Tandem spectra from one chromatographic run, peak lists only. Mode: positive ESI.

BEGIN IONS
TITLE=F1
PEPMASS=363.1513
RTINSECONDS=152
84.0868 5
86.0399 13
86.1010 10
110.0749 9
111.0611 3
113.0754 7
130.0914 5
136.0815 4
141.0710 3
144.0854 6
147.1192 4
150.0596 6
156.0826 3
167.1090 5
178.1366 6
181.0549 5
205.0998 5
223.1659 3
232.1112 9
233.0953 4
260.1065 39
261.1124 5
276.1010 4
278.1162 42
279.1194 7
304.0960 100
305.0988 14
346.1150 3
END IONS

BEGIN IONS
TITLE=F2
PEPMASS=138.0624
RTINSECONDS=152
78.0400 32
79.0477 25
80.0533 5
96.0496 19
108.0492 8
124.0445 10
138.0599 100
END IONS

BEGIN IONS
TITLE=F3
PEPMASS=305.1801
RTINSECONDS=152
70.0715 7
74.0661 8
84.0510 7
84.0872 17
85.0334 14
86.1011 18
100.0807 100
102.0955 9
110.0761 13
115.0802 7
125.0653 18
126.0969 8
128.0745 7
129.1063 11
130.0912 8
132.1053 9
136.0797 11
137.1119 51
143.0738 15
145.1022 11
146.0859 33
221.1704 21
233.1547 6
245.1034 8
259.1699 9
262.1950 8
264.2123 38
266.1883 15
END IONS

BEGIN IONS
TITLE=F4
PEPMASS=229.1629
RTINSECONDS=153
69.0758 7
70.0714 30
84.0857 2
86.1019 66
110.0747 3
116.0754 100
117.0789 4
130.0895 2
END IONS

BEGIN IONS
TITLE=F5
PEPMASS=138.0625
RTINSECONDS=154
78.0397 41
79.0470 32
80.0558 4
95.0414 4
96.0491 32
97.0545 2
106.0325 2
108.0489 14
109.0544 2
111.0354 2
124.0437 13
138.0589 100
END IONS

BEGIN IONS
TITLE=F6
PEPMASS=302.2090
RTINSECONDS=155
70.0711 10
72.0855 13
74.0660 13
82.0714 12
84.0856 27
85.0335 64
86.1020 43
97.0695 21
100.0809 100
102.0968 38
115.0805 27
120.0860 12
123.1225 18
125.0648 74
129.1068 15
130.0900 15
132.1059 17
136.0801 14
137.0622 10
143.0750 40
144.1078 12
145.1019 30
146.0852 31
175.1230 10
203.1423 10
213.1248 9
227.0960 23
245.1331 10
END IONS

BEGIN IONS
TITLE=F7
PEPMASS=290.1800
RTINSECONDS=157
70.0721 13
72.0876 12
74.0658 47
84.0500 17
84.0853 18
86.1019 45
107.0564 7
110.0761 30
113.0765 15
120.0850 15
129.1071 18
130.0901 18
131.0876 23
132.1064 100
133.1102 7
136.0786 8
143.1218 59
144.1067 8
144.1304 9
147.1171 7
148.0660 7
156.0805 8
157.0754 8
159.0802 13
162.0591 14
171.1132 8
175.1276 9
189.1287 32
END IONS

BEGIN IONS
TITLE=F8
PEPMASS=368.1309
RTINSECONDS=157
86.1021 3
99.0483 3
110.0765 25
111.0796 2
117.0607 3
120.0867 4
130.0902 3
136.0667 30
144.0859 10
162.0614 12
162.0817 38
163.0830 3
164.1223 4
178.1387 5
188.0601 27
189.0628 4
190.0659 3
192.0553 26
206.0710 18
209.1431 5
223.1582 9
224.1627 3
234.0668 15
235.0661 3
251.1508 3
252.0761 100
253.0796 8
366.2013 4
END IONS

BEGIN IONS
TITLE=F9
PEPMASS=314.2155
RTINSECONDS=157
70.0720 9
83.0653 4
84.0873 10
86.1031 8
95.0661 12
107.0542 4
110.0761 100
111.0803 6
112.0539 4
112.0925 7
116.0749 11
120.0846 8
129.1062 11
130.0891 6
136.0777 5
141.0744 4
147.1173 7
153.0701 4
156.0809 31
158.0960 4
169.1017 4
169.1389 12
171.0798 4
175.1243 6
240.1797 4
253.1596 4
268.2057 44
269.2055 7
END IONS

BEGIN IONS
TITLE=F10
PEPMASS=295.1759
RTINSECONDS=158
69.0753 8
70.0709 11
72.0868 11
84.0867 51
86.1018 100
98.0297 8
100.0817 8
107.0546 13
110.0742 14
119.0544 9
120.0860 29
129.1077 35
130.0912 48
136.0790 37
137.0648 83
141.1064 8
142.0909 11
143.0489 11
146.0644 19
147.0480 12
147.1183 38
165.0587 20
166.0895 8
174.0602 15
182.0866 11
201.1260 16
206.1216 29
236.1307 29
END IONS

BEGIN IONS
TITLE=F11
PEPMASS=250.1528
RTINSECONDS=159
84.0862 16
86.1010 6
110.0767 7
118.0711 5
122.0422 6
129.1089 4
130.0719 6
130.0913 9
137.0638 100
138.0671 9
144.0830 9
155.0671 3
156.0879 4
157.0894 7
158.1009 10
159.1022 5
168.0851 9
172.0776 8
178.1382 3
179.0719 7
196.0835 5
202.0756 9
203.0812 3
205.1369 5
215.0808 6
217.0991 12
230.1074 13
248.1191 12
END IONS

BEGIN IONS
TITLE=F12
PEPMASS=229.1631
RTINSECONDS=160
70.0716 34
72.0867 19
86.1019 43
116.0754 100
117.0785 6
149.0640 4
END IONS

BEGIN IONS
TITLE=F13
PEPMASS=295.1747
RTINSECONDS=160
69.0760 6
70.0706 7
72.0885 8
84.0504 7
84.0865 36
86.1020 100
107.0549 21
110.0768 19
116.0727 7
119.0541 6
120.0848 14
129.1063 18
130.0900 20
132.0847 5
136.0759 41
137.0650 25
146.0649 5
147.0532 6
147.1167 19
162.0587 6
165.0587 17
166.0879 11
174.0594 6
177.0590 10
182.0832 10
201.1241 5
206.1203 34
207.1260 5
END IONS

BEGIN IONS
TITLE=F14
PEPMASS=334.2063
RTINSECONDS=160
70.0714 6
74.0652 13
84.0500 14
84.0857 7
86.1015 26
102.0599 23
110.0742 8
112.0803 15
116.0760 8
120.0856 11
130.0905 100
131.0927 8
132.1073 29
136.0800 14
155.0878 11
157.1026 12
162.0599 6
169.1371 5
173.0965 17
175.1123 36
185.0946 7
187.1477 7
197.1315 10
203.1042 8
215.1423 7
233.1517 15
243.1368 8
272.1636 5
END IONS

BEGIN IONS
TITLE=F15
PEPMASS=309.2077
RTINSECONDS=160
84.0865 4
86.1025 4
128.1126 3
130.0907 3
137.1115 100
138.1150 11
149.1120 2
150.1200 4
163.1269 3
203.1593 2
205.1734 6
220.1842 10
221.1682 36
222.1706 6
222.1998 7
246.1991 4
262.1943 14
263.1963 4
264.2097 62
265.2128 12
266.1896 31
267.1923 6
290.1891 3
END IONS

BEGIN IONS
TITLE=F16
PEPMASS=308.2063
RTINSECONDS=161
84.0859 5
86.1017 7
110.0756 3
110.1013 3
128.1109 3
129.1076 3
130.0908 3
136.1036 2
137.1120 100
138.1142 11
150.1195 5
163.1262 2
164.1332 2
205.1739 4
220.1846 12
221.1686 39
222.1736 5
222.2011 6
246.2006 3
262.1948 15
264.2104 66
265.2144 9
266.1900 33
267.1927 5
290.1878 3
END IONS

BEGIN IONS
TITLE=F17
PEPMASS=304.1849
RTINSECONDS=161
72.0853 7
84.0873 22
85.0342 68
86.1014 15
97.0697 21
100.0806 31
107.0539 10
110.0761 11
115.0797 29
120.0860 11
125.0648 100
129.1070 19
130.0910 21
137.1119 45
143.0751 41
144.1057 17
146.0872 9
147.1177 15
161.0857 11
198.0284 8
199.0989 6
221.1681 20
222.1987 7
227.0935 21
244.0328 19
245.1032 10
264.2113 26
266.1896 14
END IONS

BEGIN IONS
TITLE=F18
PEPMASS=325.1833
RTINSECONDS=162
70.0720 41
84.0874 25
86.1029 79
98.0663 17
110.0761 71
116.0756 41
120.0845 21
123.0964 19
124.0450 20
129.1068 17
130.0907 31
131.0859 37
132.1070 23
134.0651 50
136.0796 28
137.0642 47
144.0835 22
151.0909 18
162.0597 33
177.1073 16
180.0701 25
195.0800 20
213.1266 100
214.1316 19
221.0961 24
282.1848 70
289.1421 17
305.1645 22
END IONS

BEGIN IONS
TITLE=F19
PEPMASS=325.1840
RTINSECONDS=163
70.0712 33
84.0866 20
86.0681 14
86.1015 67
110.0761 90
112.0925 17
116.0758 41
120.0850 18
123.0969 32
129.1079 17
130.0921 16
131.0863 30
132.1068 28
134.0641 36
135.0963 16
136.0797 28
137.0637 44
144.0845 15
152.0752 21
162.0607 25
180.0699 27
193.1009 15
194.0858 18
213.1267 100
214.1321 13
221.0959 24
282.1842 69
305.1609 15
END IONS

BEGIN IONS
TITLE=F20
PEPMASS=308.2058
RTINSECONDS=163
70.0716 7
84.0505 7
84.0866 16
86.1020 13
110.0765 23
120.0859 10
128.1121 6
129.1064 15
130.0927 12
136.0812 8
137.1117 100
138.1141 10
140.0777 10
146.0630 6
150.1208 6
156.0823 9
163.1276 6
205.1740 9
220.1863 9
221.1677 55
222.1713 6
222.2016 16
246.1987 11
262.1923 23
263.1974 7
264.2103 76
265.2114 9
266.1886 30
END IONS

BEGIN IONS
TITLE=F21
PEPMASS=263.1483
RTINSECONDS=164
70.0714 27
84.0504 9
84.0861 13
86.1005 12
91.0592 9
107.0536 10
110.0752 19
115.0575 5
116.0732 6
118.0671 5
120.0852 23
129.1072 10
130.0693 7
130.0905 10
136.0807 9
137.0643 51
142.0690 32
145.0824 7
146.0663 7
159.0940 7
160.0837 6
167.0960 8
170.0643 100
171.0677 12
174.0608 7
188.0762 38
197.0404 9
261.1349 11
END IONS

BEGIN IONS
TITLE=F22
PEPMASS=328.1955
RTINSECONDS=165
70.0710 25
72.0873 7
84.0863 13
86.1031 24
95.0647 11
98.0640 10
110.0762 82
111.0791 6
116.0757 22
120.0865 9
130.0904 16
136.0807 14
137.0645 8
147.1178 9
156.0815 15
162.0626 7
183.1531 7
213.1278 69
214.1294 6
217.1232 9
229.1598 14
254.1673 6
266.1156 7
267.1760 7
282.1849 100
283.1845 16
284.1989 6
308.1972 7
END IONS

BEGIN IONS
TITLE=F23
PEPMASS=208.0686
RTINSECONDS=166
116.0543 13
134.0645 18
144.0491 24
148.0441 6
162.0593 100
163.0624 6
END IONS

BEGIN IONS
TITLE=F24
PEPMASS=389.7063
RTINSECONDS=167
84.0867 12
86.1009 27
102.0609 16
116.0767 9
120.0869 11
128.0755 13
130.0896 11
132.1073 20
134.0653 15
136.0788 9
151.0911 9
157.1373 10
159.0838 11
162.0588 16
164.1109 11
171.0819 8
180.0702 15
195.0815 11
212.1309 19
221.0944 14
230.1416 100
231.1478 10
239.1061 8
248.1534 10
257.1148 13
307.1709 25
328.1544 13
355.1926 26
END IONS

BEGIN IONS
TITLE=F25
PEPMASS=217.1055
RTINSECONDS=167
84.0863 8
86.1013 6
103.0594 7
104.0567 8
107.0527 5
110.0780 4
117.0746 5
120.0864 4
130.0695 7
133.0573 7
135.0368 4
143.0788 10
144.0459 4
144.0855 100
145.0889 10
155.0668 5
161.0495 7
162.0555 3
169.0801 6
178.0571 3
END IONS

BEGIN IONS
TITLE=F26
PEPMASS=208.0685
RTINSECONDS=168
92.0551 3
116.0542 14
134.0645 18
144.0490 26
148.0438 8
162.0593 100
163.0623 6
END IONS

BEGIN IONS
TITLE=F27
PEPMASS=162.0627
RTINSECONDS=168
79.0599 3
89.0440 42
90.0443 2
91.0592 5
95.0550 3
105.0505 3
106.0702 6
107.0541 14
116.0542 100
117.0589 8
133.0567 6
134.0646 40
144.0494 63
145.0530 6
162.0592 49
END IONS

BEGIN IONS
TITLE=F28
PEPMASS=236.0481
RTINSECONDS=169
84.0872 9
91.0600 4
105.0624 11
116.0540 9
130.0680 6
133.0563 43
134.0650 12
135.0362 8
144.0487 15
146.0292 6
146.0643 8
148.0449 5
148.0788 5
160.0434 17
161.0514 85
162.0597 100
163.0612 9
164.0366 7
176.0745 30
178.0541 57
192.0364 4
205.9922 6
208.0124 7
208.0655 6
210.0480 11
220.0319 8
226.0201 6
228.0563 5
END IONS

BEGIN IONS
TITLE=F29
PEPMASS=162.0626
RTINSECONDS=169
79.0601 4
89.0441 46
90.0453 3
91.0602 5
105.0500 6
106.0700 8
107.0542 14
116.0543 100
117.0409 2
117.0597 10
133.0568 8
134.0646 39
135.0683 3
144.0495 62
145.0518 6
162.0592 45
END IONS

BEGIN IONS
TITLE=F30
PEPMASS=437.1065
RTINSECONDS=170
162.0594 23
163.0620 3
190.0543 4
208.0643 6
230.0461 100
231.0489 13
246.0112 2
264.0206 5
282.0318 14
283.0344 2
300.0414 2
END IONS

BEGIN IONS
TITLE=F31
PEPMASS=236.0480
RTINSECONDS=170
86.1028 8
107.0543 6
110.0756 6
116.0526 9
119.0540 5
133.0576 12
134.0643 17
135.0697 5
144.0482 23
146.0657 5
148.0414 8
160.0829 7
161.0514 35
162.0593 100
163.0629 9
176.0754 9
178.0545 10
190.0545 5
192.0396 7
202.0231 11
205.9949 8
208.0081 5
210.0509 7
215.9791 5
217.9954 7
220.0330 13
228.0590 7
233.9871 6
END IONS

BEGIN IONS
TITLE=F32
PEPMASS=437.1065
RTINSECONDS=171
162.0595 24
163.0629 3
190.0539 4
208.0649 4
230.0465 100
231.0494 12
264.0219 4
282.0320 14
300.0414 3
435.2743 2
END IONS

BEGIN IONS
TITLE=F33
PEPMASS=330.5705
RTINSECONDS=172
70.0719 2
134.0646 4
144.0499 5
162.0594 100
163.0621 10
174.0269 2
190.0547 6
192.0365 5
202.0226 6
208.0643 4
210.0478 9
220.0320 9
228.0581 6
229.1589 3
236.0283 3
238.0430 15
246.0118 6
254.0362 8
256.0531 15
264.0208 13
282.0321 37
283.0350 4
300.0425 6
END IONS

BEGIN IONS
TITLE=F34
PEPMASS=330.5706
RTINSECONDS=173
70.0719 2
86.1014 2
110.0762 2
134.0641 4
144.0492 4
162.0595 100
163.0628 10
174.0269 2
187.1474 3
190.0537 4
192.0374 5
202.0217 8
208.0623 4
210.0483 8
218.0152 2
220.0316 9
228.0576 9
229.1588 4
236.0278 3
238.0417 15
246.0117 6
254.0362 8
256.0527 16
264.0218 14
282.0316 36
283.0356 4
300.0423 7
END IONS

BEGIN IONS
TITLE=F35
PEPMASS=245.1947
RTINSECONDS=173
69.0759 7
72.0871 4
84.0869 7
86.1023 57
110.0748 4
116.0547 9
120.0848 5
129.1046 3
130.0955 4
132.1052 6
134.0643 6
144.0486 12
147.1154 4
155.1221 5
162.0596 100
163.0632 7
174.0269 6
190.0189 5
192.0369 11
200.0039 5
202.0206 8
208.0353 5
210.0458 19
220.0321 11
226.0408 5
228.0581 15
236.0272 8
238.0411 22
END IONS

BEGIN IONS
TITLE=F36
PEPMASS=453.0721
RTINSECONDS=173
86.1017 89
110.0762 19
116.0757 10
120.0874 8
129.1069 15
130.0925 11
132.1068 9
136.0797 8
156.0799 11
159.0833 9
162.0605 77
166.0905 7
190.0540 27
199.1826 10
208.0653 23
220.0323 9
229.1578 8
238.0405 9
245.1185 11
245.1894 100
246.0127 12
246.1911 11
256.0547 11
264.0230 31
282.0310 65
283.0367 8
300.0407 11
451.2640 8
END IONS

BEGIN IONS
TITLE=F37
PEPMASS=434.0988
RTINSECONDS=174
84.0871 7
86.1021 13
110.0763 9
116.0752 9
120.0858 34
129.1069 8
130.0910 8
140.0772 6
147.1160 14
158.0975 7
159.0958 9
162.0599 69
163.0641 8
169.1019 7
175.1244 9
185.0964 7
187.1477 7
190.0542 14
191.0745 15
203.1065 12
208.0641 19
217.1223 7
225.0789 9
230.0455 100
244.1715 10
264.0224 12
282.0326 38
300.0426 10
END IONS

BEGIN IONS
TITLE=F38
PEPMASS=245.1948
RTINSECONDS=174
69.0764 5
81.0756 3
84.0859 13
85.0349 3
86.1023 100
87.1050 3
102.0959 4
110.0774 4
112.1175 4
116.0543 4
120.0862 3
121.0333 4
129.1070 5
130.0918 4
132.1061 4
134.0637 4
136.0797 3
144.0498 4
155.1230 9
162.0589 24
188.0391 4
192.0356 4
202.0854 3
209.0996 7
210.0473 8
220.0302 6
228.0582 4
238.0416 8
END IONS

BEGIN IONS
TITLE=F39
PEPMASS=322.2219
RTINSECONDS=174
84.0857 5
86.1028 6
107.0534 5
110.0755 9
120.0853 6
129.1085 5
130.0912 5
150.1192 5
151.1276 98
152.1279 8
162.0588 6
188.0803 4
206.1185 7
219.1900 6
234.2004 15
235.1831 41
236.1852 9
236.2156 8
260.2139 4
276.2115 25
278.2265 100
279.2305 14
280.1713 9
280.2054 47
281.2070 8
304.2049 5
305.1925 4
320.2021 8
END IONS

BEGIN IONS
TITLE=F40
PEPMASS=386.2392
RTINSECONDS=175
70.0704 7
72.0875 6
83.0660 8
84.0519 7
84.0850 10
86.1024 18
110.0762 100
112.0906 10
116.0751 8
120.0860 9
129.1057 6
130.0910 12
136.0822 9
156.0815 55
157.0848 9
162.0590 9
167.0839 6
173.0978 5
178.0555 6
188.0374 6
217.1241 5
229.1566 9
338.2139 19
339.2081 5
340.2252 57
341.2235 13
342.2394 7
384.2160 12
END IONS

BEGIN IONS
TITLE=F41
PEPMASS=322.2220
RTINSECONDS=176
84.0864 5
86.1020 5
110.0767 6
128.1128 4
150.1184 4
151.1271 100
152.1298 9
164.1346 5
219.1901 6
231.0807 4
232.0841 4
234.1994 13
235.1839 46
236.1888 8
236.2164 9
260.1249 7
260.2138 4
276.2098 19
277.1312 4
278.1349 16
278.2256 86
279.2294 15
280.1704 9
280.2053 35
281.2087 6
303.1301 7
304.2066 6
320.1985 4
END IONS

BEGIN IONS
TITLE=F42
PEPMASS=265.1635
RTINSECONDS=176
70.0713 4
72.0868 2
89.0442 3
91.0595 3
103.0601 12
104.0602 2
110.0742 2
116.0757 22
117.0382 21
118.0417 2
120.0855 90
121.0886 8
134.0432 3
135.0468 2
137.0638 2
145.0328 80
146.0376 6
149.0640 20
177.0588 100
178.0635 9
203.0480 3
221.0589 7
247.0728 4
248.1305 2
END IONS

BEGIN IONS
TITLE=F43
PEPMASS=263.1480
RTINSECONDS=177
70.0713 6
72.0870 3
103.0590 12
116.0753 24
120.0855 100
121.0886 7
145.0329 7
149.0635 2
177.0602 9
221.0598 4
END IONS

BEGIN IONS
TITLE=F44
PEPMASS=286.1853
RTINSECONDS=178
70.0716 18
72.0866 25
84.0866 20
86.1020 91
110.0761 21
111.0593 7
112.0799 10
116.0748 87
120.0854 26
129.1067 36
130.0910 24
132.1067 8
143.1221 100
144.1235 7
146.0651 6
147.1169 8
156.0767 12
157.0651 7
159.0957 12
159.1180 7
160.1004 6
171.1190 7
186.1060 12
187.1102 9
195.0896 6
214.1032 26
217.1076 18
271.1668 8
END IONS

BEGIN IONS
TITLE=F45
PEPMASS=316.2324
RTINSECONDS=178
70.0701 7
72.0873 12
84.0851 7
86.1022 23
110.0761 20
114.0971 5
116.0741 11
120.0852 7
126.0693 5
127.0795 7
130.0705 7
130.0913 5
136.0803 5
147.1168 6
150.0599 11
159.1165 13
170.0636 8
171.1531 11
173.1325 12
176.0746 6
230.0958 6
231.0801 33
233.1422 14
259.1213 47
277.1326 100
278.1360 6
284.1161 19
302.1283 33
END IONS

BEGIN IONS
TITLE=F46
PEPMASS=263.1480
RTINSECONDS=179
70.0714 7
72.0869 2
103.0593 11
116.0756 22
120.0854 100
121.0884 7
END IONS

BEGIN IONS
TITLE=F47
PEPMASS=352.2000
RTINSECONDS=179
84.0861 34
86.1017 100
110.0762 33
120.0872 18
129.1068 42
130.0908 24
136.0801 88
141.1065 16
143.1225 45
146.0658 31
147.0490 11
147.1158 21
151.0450 13
155.0876 12
156.0856 12
156.1048 19
165.0589 35
173.1334 17
176.0768 13
182.0861 54
187.1482 29
193.1029 26
201.1268 33
215.1431 13
239.1079 17
248.1429 35
249.1273 14
350.2050 22
END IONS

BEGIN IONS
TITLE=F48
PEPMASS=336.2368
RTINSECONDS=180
84.0858 15
86.1009 11
107.0535 35
110.0753 8
114.0948 12
120.0853 10
129.1045 6
130.0694 9
130.0905 6
136.0811 6
137.0645 5
143.1225 14
146.0652 6
147.0473 5
147.1165 5
149.0641 6
171.1552 5
206.1219 100
207.1244 16
234.1270 15
261.1271 7
279.1366 23
290.2266 20
291.2255 4
303.1526 8
319.2038 36
320.2058 5
334.2141 36
END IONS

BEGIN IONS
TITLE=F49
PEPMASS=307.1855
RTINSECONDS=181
70.0716 100
72.0867 6
84.0870 18
86.1009 10
100.0262 6
110.0755 19
112.0920 66
116.0756 10
120.0828 6
128.0754 19
129.1053 11
130.0710 7
130.0922 9
136.0798 7
136.1172 14
137.0647 30
137.1113 6
146.0311 16
146.0678 8
156.0802 7
170.1005 25
175.0921 7
175.1223 8
203.0388 17
221.0477 18
264.1738 6
264.2122 8
305.1570 7
END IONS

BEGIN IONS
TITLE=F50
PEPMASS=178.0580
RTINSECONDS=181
69.0037 4
80.0544 3
95.0544 3
104.0544 9
105.0554 3
108.0512 3
110.0647 11
120.0859 4
132.0490 79
133.0520 6
136.0435 12
150.0594 5
160.0441 9
178.0542 100
END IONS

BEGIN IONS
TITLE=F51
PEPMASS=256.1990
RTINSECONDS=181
79.0610 3
84.0882 4
86.1021 2
94.0691 4
95.0902 2
96.0861 4
107.0896 4
108.0852 5
109.0698 2
109.0942 2
110.0757 3
110.1028 2
112.1182 2
119.0929 2
120.0847 3
122.0997 2
124.1176 3
130.0894 2
180.1424 2
192.1775 3
198.1513 2
199.0786 3
220.1735 61
221.1758 5
225.0594 5
238.1842 100
239.1874 10
END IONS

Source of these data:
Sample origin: Mus musculus
Mass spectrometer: impact
Study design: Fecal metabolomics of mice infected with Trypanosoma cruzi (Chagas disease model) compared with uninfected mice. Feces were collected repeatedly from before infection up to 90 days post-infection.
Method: LC-MS C18 positive ESI, maXis Impact
Material: feces
Latitude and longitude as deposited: 32.84 N, 117.26 W
Health: Chagas disease (infected)
Infection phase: post
Extract: 50% methanol
Time: day 17 post-infection
Treatment: Trypanosoma cruzi infection (CL+Luc)
